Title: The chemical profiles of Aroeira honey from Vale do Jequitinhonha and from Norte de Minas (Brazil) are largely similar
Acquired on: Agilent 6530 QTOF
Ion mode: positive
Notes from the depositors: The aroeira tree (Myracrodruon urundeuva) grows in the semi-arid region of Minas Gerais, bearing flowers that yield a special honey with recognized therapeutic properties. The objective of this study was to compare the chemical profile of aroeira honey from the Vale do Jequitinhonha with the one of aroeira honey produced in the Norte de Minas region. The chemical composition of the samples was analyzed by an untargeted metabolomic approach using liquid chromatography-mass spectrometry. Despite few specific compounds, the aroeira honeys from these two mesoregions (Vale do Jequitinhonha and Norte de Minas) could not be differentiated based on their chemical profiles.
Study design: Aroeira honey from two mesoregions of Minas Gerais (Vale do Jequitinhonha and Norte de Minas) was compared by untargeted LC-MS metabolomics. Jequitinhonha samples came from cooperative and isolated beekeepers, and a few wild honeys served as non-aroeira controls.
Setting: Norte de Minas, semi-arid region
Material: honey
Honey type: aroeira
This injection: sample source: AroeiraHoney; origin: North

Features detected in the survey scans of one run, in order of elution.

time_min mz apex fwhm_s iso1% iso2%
8.35 166.086 9.2e2 5 - -
8.35 325.271 9.1e2 6 - -
8.36 132.082 1.1e3 2 - -
8.36 267.065 1.1e3 5 - -
8.36 231.121 1.0e3 12 - -
8.37 234.149 1.3e3 7 - -
8.37 274.107 1.1e3 6 - -
8.37 171.094 9.8e2 8 - -
8.37 441.799 9.4e2 6 - -
8.37 304.131 2.4e3 5 - -
8.37 391.284 1.7e3 16 - -
8.37 360.105 1.4e3 8 - -
8.37 152.980 1.2e3 4 - -
8.37 216.122 9.9e2 9 - -
8.38 315.158 1.4e3 11 - -
8.38 130.028 9.4e2 7 - -
8.39 267.120 1.6e3 4 - -
8.39 238.145 1.2e3 3 - -
8.40 188.165 1.8e3 4 - -
8.40 140.954 9.1e2 3 - -
8.41 124.040 1.0e3 6 - -
8.41 124.992 1.0e3 4 - -
8.42 133.087 1.1e3 4 - -
8.42 273.185 1.0e3 21 - -
8.43 241.944 2.4e3 238 - -
8.43 283.174 1.8e3 6 - -
8.43 355.186 1.8e3 5 - -
8.43 393.297 1.7e3 35 - -
8.43 349.098 1.0e3 9 - -
8.43 109.076 9.2e2 3 - -
8.44 321.124 2.0e3 3 35 -
8.44 289.093 1.3e3 4 - -
8.44 229.095 1.2e3 6 - -
8.44 322.202 1.0e3 2 - -
8.44 353.303 9.5e2 5 - -
8.46 499.145 1.7e3 3 - -
8.46 135.045 1.2e3 5 - -
8.46 234.150 1.0e3 13 - -
8.46 362.218 9.4e2 28 - -
8.47 137.060 1.6e3 8 - -
